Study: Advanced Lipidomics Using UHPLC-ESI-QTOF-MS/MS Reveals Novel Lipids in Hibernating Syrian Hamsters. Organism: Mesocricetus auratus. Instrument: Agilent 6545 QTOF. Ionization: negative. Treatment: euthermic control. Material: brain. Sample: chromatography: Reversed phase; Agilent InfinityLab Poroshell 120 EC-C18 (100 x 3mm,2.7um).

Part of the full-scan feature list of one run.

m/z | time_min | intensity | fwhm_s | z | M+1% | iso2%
447.270 | 3.98 | 1.7e4 | 4 | 1 | 25 | 5
381.247 | 3.98 | 1.2e4 | 5 | 1 | 29 | 59
589.517 | 3.98 | 9.6e3 | 3 | 1 | 46 | 10
529.273 | 3.98 | 9.1e3 | 4 | 1 | 25 | 6
671.520 | 3.98 | 7.3e3 | 3 | 1 | 42 | 10
386.327 | 4.01 | 9.2e3 | 4 | 1 | 27 | 6
359.295 | 4.04 | 9.9e4 | 3 | 1 | 23 | 3
373.295 | 4.04 | 6.6e3 | 3 | 1 | 24 | -
309.280 | 4.09 | 1.5e6 | 4 | 1 | 20 | 2
391.282 | 4.09 | 1.1e4 | 4 | 1 | 27 | -
465.307 | 4.10 | 1.2e4 | 111 | - | - | -
940.000 | 4.14 | 2.2e4 | 208 | 1 | 20 | -
399.311 | 4.15 | 1.7e5 | 3 | 1 | 20 | 3
417.323 | 4.19 | 1.6e6 | 3 | 1 | 20 | 3
613.540 | 4.19 | 8.8e3 | 4 | 1 | 38 | 13
393.277 | 4.19 | 4.7e4 | 4 | 1 | 22 | 31
377.306 | 4.19 | 2.1e4 | 3 | 1 | 25 | 5
641.572 | 4.19 | 1.5e4 | 4 | 1 | 46 | 10
443.337 | 4.28 | 9.5e3 | 3 | 1 | 29 | -
487.064 | 4.29 | 8.7e3 | 3 | 1 | 22 | 12
378.310 | 4.30 | 1.2e4 | 5 | 1 | 15 | -
419.263 | 4.30 | 7.6e3 | 6 | 1 | 28 | 8
417.325 | 4.31 | 5.2e6 | 5 | 1 | 33 | 5
141.016 | 4.31 | 1.7e4 | 200 | - | - | -
641.572 | 4.31 | 1.4e4 | 6 | 1 | 43 | 11
325.184 | 4.31 | 1.4e4 | 4 | 1 | 24 | 6
277.184 | 4.31 | 1.4e4 | 4 | 1 | 17 | 6
425.306 | 4.31 | 1.3e4 | 4 | 1 | 26 | -
311.168 | 4.31 | 1.2e4 | 4 | 1 | 20 | 6
723.595 | 4.31 | 1.1e4 | 3 | 1 | 46 | 12
291.199 | 4.31 | 1.1e4 | 4 | 1 | 20 | -
613.541 | 4.31 | 1.1e4 | 6 | 1 | 40 | 11
339.199 | 4.31 | 9.0e3 | 5 | 1 | 23 | 7
393.278 | 4.32 | 1.3e5 | 4 | 1 | 21 | 31
335.295 | 4.32 | 5.7e4 | 5 | 1 | 24 | 3
403.304 | 4.32 | 1.9e4 | 4 | 1 | 34 | 29
441.264 | 4.32 | 1.7e4 | 4 | 1 | 31 | 16
305.215 | 4.32 | 9.2e3 | 4 | 1 | 21 | 9
423.309 | 4.32 | 7.7e3 | 4 | - | - | -
377.307 | 4.34 | 5.3e4 | 5 | - | - | -
100.933 | 4.34 | 2.0e4 | 189 | - | - | -
437.273 | 4.34 | 6.7e3 | 6 | - | - | -
459.326 | 4.35 | 1.1e4 | 40 | - | - | -
297.279 | 4.39 | 4.0e4 | 3 | 1 | 21 | 2
443.337 | 4.39 | 5.2e4 | 3 | 1 | 24 | 5
323.295 | 4.47 | 1.0e4 | 4 | 1 | 27 | -
361.310 | 4.55 | 8.3e3 | 4 | 1 | 24 | -
431.337 | 4.68 | 1.2e4 | 4 | 1 | 26 | 6
401.327 | 4.79 | 1.3e4 | 3 | 1 | 27 | 6
311.295 | 4.79 | 7.1e4 | 4 | 1 | 20 | 2
337.311 | 4.86 | 1.8e5 | 4 | 1 | 20 | 2
445.353 | 4.93 | 1.9e4 | 4 | 1 | 29 | 7
1063.027 | 5.03 | 1.4e4 | 5 | 2 | 113 | -
1074.018 | 5.03 | 9.7e3 | 4 | 2 | 99 | -
363.326 | 5.04 | 2.6e4 | 4 | 1 | 30 | 5
445.353 | 5.08 | 1.8e5 | 3 | 1 | 24 | 4
471.369 | 5.14 | 1.4e4 | 4 | 1 | 30 | 5
325.311 | 5.25 | 7.6e3 | 5 | 1 | 27 | 6
351.326 | 5.32 | 2.6e4 | 4 | 1 | 25 | 4
940.000 | 5.35 | 2.4e4 | 170 | - | - | -
112.985 | 5.40 | 6.8e3 | 170 | - | - | -
928.470 | 5.41 | 7.4e3 | 4 | 2 | 93 | -
917.479 | 5.50 | 1.8e4 | 10 | 2 | 89 | -
778.513 | 5.56 | 7.1e3 | 4 | 1 | 42 | 19
804.530 | 5.74 | 1.7e4 | 4 | 1 | 46 | 16
339.326 | 5.79 | 2.7e4 | 5 | 1 | 25 | 4
881.517 | 5.82 | 1.4e4 | 5 | 1 | 47 | 15
365.342 | 5.85 | 3.8e4 | 4 | 1 | 24 | 4
857.519 | 6.00 | 1.0e5 | 5 | 1 | 44 | 12
939.521 | 6.00 | 9.3e3 | 5 | 1 | 52 | 20
793.501 | 6.01 | 6.8e3 | 5 | 1 | 42 | 16
473.384 | 6.12 | 2.1e4 | 5 | 1 | 29 | 6
965.536 | 6.12 | 7.5e3 | 6 | 1 | 53 | 21
883.534 | 6.13 | 9.2e4 | 6 | 1 | 47 | 12
819.517 | 6.13 | 6.9e3 | 5 | 1 | 60 | 18
1544.867 | 6.17 | 1.1e4 | 6 | 1 | 86 | 40
769.502 | 6.20 | 2.0e4 | 5 | 1 | 45 | 12
832.512 | 6.26 | 8.0e3 | 11 | 1 | 49 | -
834.508 | 6.28 | 1.2e4 | 5 | 1 | 55 | 15
795.517 | 6.33 | 1.2e4 | 6 | 1 | 56 | 16
822.540 | 6.34 | 4.5e4 | 5 | 1 | 44 | 15
353.342 | 6.43 | 7.5e3 | 11 | 1 | 32 | 5
810.508 | 6.50 | 8.2e3 | 6 | 1 | 47 | -
806.546 | 6.58 | 1.6e5 | 5 | 1 | 43 | 13
835.533 | 6.93 | 1.2e4 | 8 | 1 | 48 | 17
909.549 | 6.95 | 9.1e3 | 6 | 1 | 52 | 20
808.561 | 7.04 | 2.2e4 | 6 | 1 | 47 | 15
861.549 | 7.10 | 7.1e3 | 8 | 1 | 50 | 18
761.581 | 7.16 | 1.7e4 | 8 | 1 | 43 | 12
367.357 | 7.17 | 2.3e4 | 7 | 1 | 29 | 5
1049.555 | 7.19 | 8.5e3 | 5 | 1 | 53 | 19
967.552 | 7.20 | 1.7e4 | 6 | 1 | 52 | 15
885.552 | 7.23 | 4.6e5 | 5 | 1 | 52 | 13
821.536 | 7.23 | 1.4e4 | 5 | 1 | 47 | 22
747.518 | 7.24 | 1.2e5 | 5 | 1 | 42 | 8
596.471 | 7.24 | 1.8e4 | 4 | 1 | 40 | 12
453.352 | 7.24 | 8.3e3 | 4 | 1 | 29 | 8
820.560 | 7.24 | 7.6e3 | 5 | - | - | -
775.510 | 7.24 | 6.6e3 | 4 | 1 | 52 | 15
277.184 | 7.25 | 1.5e4 | 8 | 1 | 16 | 5
325.184 | 7.25 | 1.3e4 | 9 | 1 | 21 | -
465.307 | 7.25 | 1.3e4 | 13 | - | - | -
291.199 | 7.25 | 1.2e4 | 8 | 1 | 18 | -
305.215 | 7.25 | 9.4e3 | 8 | 1 | 20 | 5
122.969 | 7.26 | 8.5e4 | 7 | - | - | -
479.323 | 7.26 | 4.0e4 | 9 | 1 | 31 | -
118.924 | 7.26 | 3.0e4 | 7 | - | - | -
1020.516 | 7.26 | 9.1e3 | 7 | 1 | 56 | -
339.199 | 7.26 | 8.3e3 | 9 | 1 | 25 | -
938.513 | 7.27 | 2.1e4 | 8 | 1 | 53 | 16
311.168 | 7.27 | 1.2e4 | 8 | 1 | 20 | 7
152.992 | 7.27 | 1.0e4 | 8 | - | - | -
834.529 | 7.27 | 1.6e5 | 7 | 1 | 51 | 14
856.510 | 7.27 | 3.8e4 | 9 | 1 | 48 | 13
579.393 | 7.28 | 9.2e3 | 14 | - | - | -
760.512 | 7.29 | 1.9e4 | 13 | 1 | 47 | -
594.510 | 7.39 | 6.2e4 | 6 | 1 | 39 | 8
1028.581 | 7.39 | 6.4e3 | 7 | 1 | 60 | 18
946.578 | 7.40 | 1.6e4 | 7 | 1 | 48 | 16
864.575 | 7.41 | 6.7e4 | 7 | 1 | 49 | 14
773.533 | 7.43 | 1.3e4 | 8 | 1 | 48 | 13
787.596 | 7.48 | 1.4e4 | 7 | 1 | 44 | 14
797.533 | 7.49 | 2.4e4 | 6 | 1 | 46 | 13
872.562 | 7.50 | 1.2e4 | 7 | 1 | 44 | 15
790.560 | 7.52 | 4.8e4 | 8 | 1 | 43 | -
786.528 | 7.52 | 4.9e4 | 13 | 1 | 44 | -
808.510 | 7.53 | 1.2e4 | 14 | 1 | 46 | -
890.590 | 7.57 | 1.1e4 | 9 | 1 | 59 | 19
838.538 | 7.60 | 1.8e4 | 7 | 1 | 50 | -
762.508 | 7.62 | 1.7e5 | 7 | 1 | 43 | 10
844.510 | 7.62 | 2.3e4 | 7 | 1 | 46 | 14
926.513 | 7.62 | 8.2e3 | 7 | 1 | 56 | 18
810.527 | 7.67 | 7.4e3 | 20 | - | - | -
850.571 | 7.68 | 1.6e4 | 8 | 1 | 50 | 17
922.578 | 7.72 | 2.2e4 | 8 | 1 | 52 | 17
840.576 | 7.72 | 1.2e5 | 7 | 1 | 46 | 12
1004.581 | 7.73 | 8.1e3 | 8 | 1 | 57 | -
876.587 | 7.79 | 1.6e4 | 7 | 1 | 54 | 20
788.524 | 7.81 | 8.8e4 | 8 | 1 | 45 | 12
870.526 | 7.81 | 1.4e4 | 8 | 1 | 53 | -
381.373 | 7.86 | 8.6e3 | 35 | - | - | -
866.590 | 7.93 | 2.2e4 | 10 | 1 | 53 | 15
898.578 | 7.93 | 8.2e3 | 10 | 1 | 54 | 16
816.575 | 7.94 | 3.4e4 | 9 | 1 | 46 | 13
738.507 | 7.95 | 8.2e4 | 7 | 1 | 40 | 10
687.496 | 7.95 | 2.4e4 | 7 | 1 | 45 | -
714.507 | 7.95 | 9.6e3 | 9 | 1 | 43 | 11
820.510 | 7.96 | 1.3e4 | 7 | 1 | 49 | 15
795.528 | 8.00 | 7.4e3 | 7 | - | - | -
834.576 | 8.05 | 2.9e4 | 7 | 1 | 47 | 16
902.602 | 8.10 | 1.1e4 | 7 | 1 | 50 | 20
860.592 | 8.11 | 2.0e4 | 7 | 1 | 48 | -
928.528 | 8.16 | 8.5e3 | 9 | 1 | 51 | -
764.523 | 8.17 | 1.3e5 | 9 | 1 | 40 | 10
846.526 | 8.17 | 2.0e4 | 9 | 1 | 50 | 15
821.544 | 8.18 | 1.1e4 | 9 | 1 | 46 | -
737.511 | 8.21 | 8.6e3 | 7 | - | - | -
852.586 | 8.32 | 7.1e3 | 8 | 1 | 48 | -
804.575 | 8.37 | 7.9e3 | 9 | 1 | 49 | 15
940.000 | 8.37 | 2.2e4 | 102 | - | - | -
740.522 | 8.42 | 6.6e3 | 10 | 1 | 43 | -
473.400 | 8.42 | 1.5e5 | 10 | 1 | 29 | 5
886.608 | 8.47 | 4.0e4 | 7 | 1 | 50 | 17
746.513 | 8.47 | 1.9e5 | 7 | 1 | 46 | 10
828.515 | 8.48 | 2.5e4 | 8 | 1 | 50 | 15
910.518 | 8.49 | 1.0e4 | 9 | 1 | 51 | 18
863.564 | 8.60 | 1.1e4 | 10 | 1 | 52 | 17
837.594 | 8.67 | 8.9e3 | 7 | 1 | 35 | 12
772.529 | 8.70 | 1.6e5 | 10 | 1 | 47 | 11
854.531 | 8.70 | 2.2e4 | 10 | 1 | 52 | 17
836.591 | 8.70 | 1.8e4 | 7 | - | - | -
936.533 | 8.71 | 9.0e3 | 10 | 1 | 51 | 17
856.574 | 8.72 | 8.5e3 | 7 | 1 | 59 | 19
805.579 | 8.72 | 3.6e4 | 7 | 1 | 44 | 14
803.607 | 8.72 | 7.8e3 | 8 | 1 | 27 | -
742.583 | 8.73 | 6.8e4 | 8 | 1 | 42 | 11
778.559 | 8.73 | 2.2e4 | 8 | 1 | 51 | 42
828.599 | 8.73 | 1.5e4 | 7 | 1 | 49 | 15
808.592 | 8.74 | 6.9e3 | 7 | - | - | -
802.604 | 8.75 | 1.5e4 | 8 | - | - | -
764.522 | 8.76 | 7.6e3 | 9 | 1 | 54 | -
862.607 | 8.77 | 8.5e3 | 8 | 1 | 54 | 18
118.924 | 8.81 | 1.5e4 | 60 | - | - | -
748.528 | 8.81 | 9.3e3 | 9 | 1 | 53 | -
596.526 | 8.90 | 1.1e5 | 8 | 1 | 37 | 7
599.500 | 8.90 | 2.9e4 | 7 | 1 | 37 | 9
804.515 | 8.90 | 1.6e4 | 8 | 1 | 47 | 13
572.480 | 8.90 | 1.1e4 | 8 | 1 | 38 | 38
536.504 | 8.90 | 8.5e3 | 9 | 1 | 35 | 9
886.518 | 8.90 | 6.7e3 | 7 | 1 | 47 | -
722.513 | 8.91 | 1.0e5 | 9 | 1 | 40 | 9
650.497 | 8.91 | 1.0e4 | 8 | 1 | 44 | 11
698.512 | 8.94 | 1.2e4 | 12 | 1 | 47 | -
789.612 | 9.00 | 1.3e5 | 8 | 1 | 43 | 10
871.615 | 9.00 | 2.2e4 | 7 | 1 | 47 | 14
953.617 | 9.01 | 9.1e3 | 7 | 1 | 51 | -
775.547 | 9.01 | 6.9e3 | 9 | 1 | 42 | 10
774.543 | 9.01 | 6.7e3 | 9 | - | - | -
790.538 | 9.02 | 6.6e3 | 10 | - | - | -
398.265 | 9.06 | 7.6e3 | 255 | - | - | -
956.581 | 9.06 | 1.1e4 | 11 | 1 | 50 | -
792.576 | 9.08 | 1.8e5 | 9 | 1 | 44 | 11
874.579 | 9.09 | 3.2e4 | 11 | 1 | 47 | 13
748.529 | 9.13 | 3.3e5 | 11 | 1 | 49 | 10
830.531 | 9.16 | 2.9e4 | 10 | 1 | 48 | 16
912.533 | 9.16 | 8.9e3 | 10 | 1 | 52 | 19
395.389 | 9.20 | 8.4e3 | 28 | 1 | 34 | -
788.544 | 9.23 | 1.9e4 | 15 | 1 | 46 | -
892.606 | 9.26 | 2.5e4 | 8 | 1 | 57 | 19
786.609 | 9.28 | 3.2e4 | 9 | 1 | 47 | 15
726.588 | 9.29 | 8.5e3 | 9 | 1 | 51 | 13
648.535 | 9.31 | 9.6e3 | 13 | 1 | 41 | 10
625.516 | 9.32 | 2.2e4 | 12 | 1 | 41 | -
562.520 | 9.33 | 4.2e4 | 9 | 1 | 36 | 9
676.512 | 9.33 | 2.1e4 | 11 | 1 | 43 | -
622.542 | 9.34 | 9.1e5 | 9 | 1 | 37 | 8
598.496 | 9.34 | 1.7e4 | 11 | 1 | 39 | 37
1578.167 | 9.36 | 9.7e3 | 11 | 1 | 108 | 53
902.600 | 9.36 | 9.2e3 | 17 | 1 | 22 | -
818.593 | 9.37 | 5.3e5 | 14 | 1 | 51 | 12
900.594 | 9.40 | 7.1e4 | 16 | 1 | 45 | -
579.393 | 9.40 | 6.9e3 | 60 | - | - | -
766.538 | 9.44 | 1.7e4 | 8 | 1 | 48 | 13
982.597 | 9.45 | 1.8e4 | 19 | - | - | -
983.600 | 9.47 | 8.7e3 | 19 | 1 | 31 | 9
724.528 | 9.50 | 1.1e4 | 12 | 1 | 49 | -
790.540 | 9.61 | 2.5e5 | 10 | 1 | 46 | 11
872.541 | 9.61 | 3.1e4 | 10 | 1 | 46 | -
954.544 | 9.61 | 8.8e3 | 11 | 1 | 63 | -
878.602 | 9.63 | 2.5e4 | 8 | 1 | 55 | 18
904.619 | 9.66 | 8.2e4 | 8 | 1 | 49 | 17
926.609 | 9.68 | 9.1e3 | 16 | 1 | 53 | 18
844.606 | 9.70 | 3.9e4 | 15 | 1 | 48 | 15
793.554 | 9.70 | 7.1e3 | 16 | - | - | -
716.523 | 9.72 | 2.9e4 | 11 | 1 | 43 | 11
605.477 | 9.75 | 7.5e3 | 9 | 1 | 42 | -
868.607 | 9.78 | 5.9e4 | 10 | 1 | 52 | 14
950.609 | 9.79 | 1.3e4 | 10 | 1 | 55 | 22
748.528 | 9.86 | 6.6e3 | 10 | 1 | 49 | -
906.544 | 9.99 | 7.8e3 | 12 | 1 | 57 | -
824.542 | 10.00 | 1.8e4 | 12 | 1 | 50 | 15
742.539 | 10.01 | 1.1e5 | 12 | 1 | 42 | 10
610.540 | 10.09 | 1.0e4 | 9 | 1 | 44 | 12
766.539 | 10.10 | 1.8e5 | 10 | 1 | 47 | 10
848.541 | 10.10 | 2.8e4 | 11 | 1 | 49 | -
862.607 | 10.11 | 2.1e4 | 9 | 1 | 54 | 18
930.544 | 10.11 | 1.0e4 | 12 | 1 | 51 | 21
888.625 | 10.14 | 3.3e5 | 9 | 1 | 50 | 17
774.543 | 10.14 | 6.6e3 | 14 | - | - | -
750.543 | 10.18 | 9.7e3 | 16 | 1 | 52 | 16
788.624 | 10.20 | 1.2e4 | 10 | 1 | 50 | -
940.000 | 10.45 | 2.3e4 | 98 | 1 | 20 | 4
789.572 | 10.50 | 9.2e3 | 10 | 1 | 50 | 16
880.618 | 10.51 | 2.3e4 | 10 | 1 | 52 | 19
119.036 | 10.55 | 1.2e4 | 271 | - | - | -
906.633 | 10.57 | 1.2e4 | 10 | - | - | -
832.606 | 10.67 | 7.0e3 | 15 | 1 | 49 | 20
118.924 | 10.71 | 1.4e4 | 90 | - | - | -
832.546 | 10.71 | 8.2e3 | 12 | 1 | 49 | 17
750.544 | 10.72 | 4.1e4 | 11 | 1 | 48 | 12
100.967 | 10.75 | 3.1e4 | 267 | - | - | -
815.588 | 10.80 | 1.0e4 | 15 | 1 | 53 | 15
856.546 | 10.84 | 1.5e4 | 10 | 1 | 52 | -
774.544 | 10.85 | 1.0e5 | 10 | 1 | 45 | -
699.520 | 11.00 | 1.4e4 | 11 | - | - | -
858.562 | 11.03 | 2.0e4 | 12 | 1 | 50 | -
805.615 | 11.03 | 8.1e3 | 15 | - | - | -
864.623 | 11.04 | 1.4e4 | 8 | 1 | 53 | -
776.560 | 11.05 | 1.4e5 | 11 | 1 | 42 | 11
940.565 | 11.05 | 7.7e3 | 13 | 1 | 56 | 22
700.528 | 11.05 | 6.7e4 | 10 | 1 | 36 | 8
804.611 | 11.05 | 1.6e4 | 14 | - | - | -
782.530 | 11.05 | 1.0e4 | 10 | - | - | -
890.640 | 11.06 | 1.0e5 | 8 | 1 | 49 | 16
912.636 | 11.15 | 8.7e3 | 8 | 1 | 54 | -
884.607 | 11.16 | 1.5e4 | 7 | 1 | 48 | -
770.615 | 11.17 | 1.4e5 | 7 | 1 | 44 | 11
806.591 | 11.17 | 5.5e4 | 7 | 1 | 42 | 45
830.635 | 11.17 | 3.1e4 | 7 | 1 | 46 | -
930.596 | 11.17 | 8.2e3 | 7 | 1 | 57 | 25
833.611 | 11.18 | 8.3e4 | 7 | 1 | 48 | 14
792.554 | 11.18 | 2.1e4 | 7 | 1 | 47 | -
836.622 | 11.19 | 1.1e4 | 8 | 1 | 42 | 14
890.549 | 11.22 | 2.3e4 | 11 | 1 | 48 | 14
1498.164 | 11.22 | 9.6e3 | 5 | 1 | 88 | 48
972.552 | 11.22 | 7.9e3 | 12 | 1 | 48 | 18
859.626 | 11.23 | 5.6e4 | 5 | 1 | 45 | 15
832.607 | 11.23 | 4.3e4 | 6 | - | - | -
882.645 | 11.23 | 1.7e4 | 5 | 1 | 50 | 16
910.622 | 11.23 | 9.9e3 | 6 | 1 | 52 | -
862.638 | 11.23 | 8.3e3 | 5 | 1 | 53 | 17
796.630 | 11.24 | 1.0e5 | 6 | 1 | 50 | 13
856.641 | 11.24 | 2.8e4 | 10 | 1 | 46 | 16
1524.180 | 11.25 | 1.5e4 | 5 | 1 | 97 | 43
725.534 | 11.25 | 1.3e4 | 7 | - | - | -
808.548 | 11.25 | 8.1e4 | 10 | 1 | 43 | 11
726.545 | 11.26 | 6.7e5 | 8 | 1 | 45 | 10
902.639 | 11.26 | 9.1e3 | 5 | 1 | 52 | 21
876.622 | 11.26 | 8.4e3 | 5 | 1 | 55 | 39
1454.094 | 11.26 | 6.5e3 | 6 | 1 | 94 | 40
1478.091 | 11.27 | 6.4e3 | 5 | 1 | 74 | 41
750.545 | 11.29 | 2.4e5 | 6 | 1 | 46 | 11
1292.086 | 11.29 | 8.5e3 | 5 | 1 | 95 | 40
624.559 | 11.30 | 2.8e6 | 6 | 1 | 41 | 9
832.547 | 11.30 | 3.1e4 | 7 | 1 | 50 | 23
914.549 | 11.30 | 8.9e3 | 7 | 1 | 56 | 29
649.555 | 11.30 | 7.1e3 | 7 | - | - | -
564.536 | 11.31 | 1.4e5 | 5 | 1 | 35 | 7
650.551 | 11.31 | 3.5e4 | 6 | 1 | 35 | 9
820.775 | 11.31 | 7.4e3 | 6 | 1 | 49 | 17
627.533 | 11.32 | 2.4e5 | 6 | 1 | 35 | 7
678.529 | 11.32 | 8.8e4 | 6 | 1 | 39 | 8
848.807 | 11.32 | 1.1e4 | 6 | 1 | 59 | 18
724.518 | 11.32 | 7.7e3 | 6 | - | - | -
600.512 | 11.33 | 1.1e5 | 6 | 1 | 36 | 32
675.520 | 11.35 | 8.2e4 | 5 | 1 | 42 | 10
817.643 | 11.36 | 3.0e4 | 5 | 1 | 46 | 13
899.646 | 11.36 | 6.7e3 | 5 | 1 | 53 | 22
776.559 | 11.38 | 2.1e4 | 6 | 1 | 46 | -
902.610 | 11.40 | 2.9e4 | 5 | 1 | 44 | 14
820.607 | 11.40 | 1.1e5 | 5 | 1 | 44 | -
984.612 | 11.40 | 1.1e4 | 5 | 1 | 55 | 19
894.633 | 11.40 | 7.2e3 | 4 | 1 | 55 | -
796.630 | 11.42 | 3.2e4 | 4 | 1 | 50 | 14
896.639 | 11.42 | 1.3e4 | 6 | 1 | 50 | 17
858.622 | 11.44 | 9.9e3 | 4 | - | - | -
859.625 | 11.44 | 9.8e3 | 5 | 1 | 64 | 23
822.645 | 11.45 | 5.6e4 | 5 | 1 | 49 | 14
882.666 | 11.45 | 1.1e4 | 5 | 1 | 52 | 18
834.562 | 11.46 | 9.4e3 | 15 | 1 | 48 | 16
814.641 | 11.47 | 5.5e4 | 4 | 1 | 46 | 14
790.596 | 11.47 | 1.1e4 | 4 | 1 | 50 | 41
701.536 | 11.48 | 1.3e5 | 4 | 1 | 42 | 10
754.619 | 11.48 | 1.3e4 | 5 | 1 | 47 | 14
817.617 | 11.48 | 1.2e4 | 4 | 1 | 49 | 15
752.559 | 11.49 | 7.9e4 | 10 | 1 | 42 | 9
840.656 | 11.50 | 2.5e4 | 4 | 1 | 52 | 16
816.576 | 11.50 | 1.0e4 | 17 | 1 | 49 | -
780.634 | 11.50 | 6.7e3 | 4 | 1 | 48 | 13
846.624 | 11.51 | 3.5e5 | 7 | 1 | 52 | 13
650.573 | 11.51 | 1.6e5 | 4 | 1 | 39 | 8
794.570 | 11.51 | 1.1e5 | 4 | 1 | 45 | 12
928.626 | 11.51 | 8.1e4 | 7 | 1 | 47 | 13
906.634 | 11.51 | 5.4e4 | 4 | 1 | 50 | 18
876.572 | 11.51 | 1.1e4 | 5 | 1 | 56 | 21
704.544 | 11.51 | 8.8e3 | 5 | 1 | 41 | 11
764.559 | 11.51 | 7.0e3 | 5 | 1 | 55 | 18
590.551 | 11.51 | 6.9e3 | 5 | 1 | 36 | 10
1010.628 | 11.52 | 2.3e4 | 8 | 1 | 50 | 18
653.547 | 11.52 | 9.2e3 | 6 | 1 | 47 | 15
1092.630 | 11.52 | 7.8e3 | 8 | 1 | 62 | 20
651.520 | 11.52 | 7.6e3 | 4 | 1 | 48 | -
529.461 | 11.53 | 3.3e4 | 5 | 1 | 33 | 8
872.638 | 11.56 | 5.1e4 | 5 | - | - | -
465.306 | 11.56 | 1.8e4 | 40 | - | - | -
954.640 | 11.56 | 1.3e4 | 5 | 1 | 57 | 17
842.592 | 11.57 | 1.6e4 | 16 | 1 | 50 | 25
772.631 | 11.58 | 1.0e5 | 3 | 1 | 42 | 11
832.651 | 11.58 | 2.5e4 | 3 | 1 | 51 | -
423.419 | 11.58 | 2.0e4 | 9 | 1 | 31 | 5
914.653 | 11.58 | 8.3e3 | 4 | 1 | 46 | -
808.607 | 11.59 | 2.6e4 | 4 | 1 | 46 | 38
886.622 | 11.59 | 6.5e3 | 4 | 1 | 48 | 14
744.554 | 11.60 | 1.3e5 | 4 | 1 | 40 | 9
835.626 | 11.60 | 2.5e4 | 4 | 1 | 52 | 19
826.557 | 11.60 | 2.2e4 | 4 | 1 | 46 | 13
851.591 | 11.60 | 8.7e3 | 3 | - | - | -
908.560 | 11.60 | 8.2e3 | 4 | 1 | 50 | 16
798.646 | 11.60 | 4.2e4 | 4 | 1 | 51 | 13
775.597 | 11.60 | 2.6e4 | 3 | 1 | 55 | 18
834.622 | 11.60 | 1.6e4 | 4 | - | - | -
858.665 | 11.60 | 1.3e4 | 4 | 1 | 50 | 16
916.655 | 11.60 | 1.1e4 | 3 | 1 | 56 | 21
714.543 | 11.60 | 7.7e3 | 5 | 1 | 46 | 12
877.606 | 11.60 | 6.8e3 | 4 | 1 | 55 | 21
890.640 | 11.61 | 2.4e5 | 3 | 1 | 48 | 16
861.641 | 11.61 | 1.2e4 | 5 | - | - | -
776.560 | 11.62 | 2.4e4 | 4 | 1 | 57 | -
770.570 | 11.63 | 9.5e4 | 4 | 1 | 44 | 12
626.572 | 11.63 | 6.7e4 | 4 | 1 | 38 | 8
866.672 | 11.63 | 4.6e4 | 4 | 1 | 52 | 15
852.574 | 11.63 | 2.0e4 | 4 | 1 | 48 | 14
869.648 | 11.63 | 2.0e4 | 4 | - | - | -
842.625 | 11.63 | 1.6e4 | 4 | 1 | 63 | -
806.650 | 11.63 | 1.1e4 | 4 | 1 | 52 | 18
459.325 | 11.63 | 1.1e4 | 53 | 1 | 41 | -
934.576 | 11.63 | 7.7e3 | 5 | 1 | 50 | 15
629.547 | 11.63 | 7.0e3 | 4 | 1 | 41 | -
784.630 | 11.64 | 3.8e4 | 3 | 1 | 46 | 12
820.607 | 11.64 | 1.3e4 | 4 | 1 | 51 | 44
844.641 | 11.64 | 1.1e4 | 4 | 1 | 46 | -
848.625 | 11.65 | 2.2e4 | 4 | 1 | 35 | 12
810.646 | 11.65 | 1.2e5 | 3 | 1 | 45 | 12
873.641 | 11.65 | 4.0e4 | 4 | 1 | 48 | 13
870.663 | 11.65 | 2.8e4 | 4 | 1 | 44 | -
256.235 | 11.65 | 2.4e4 | 432 | - | - | -
740.559 | 11.65 | 2.1e4 | 4 | 1 | 41 | 11
952.670 | 11.65 | 8.2e3 | 3 | 1 | 53 | -
924.639 | 11.65 | 6.9e3 | 3 | 1 | 54 | -
801.609 | 11.66 | 4.3e4 | 4 | 1 | 47 | 13
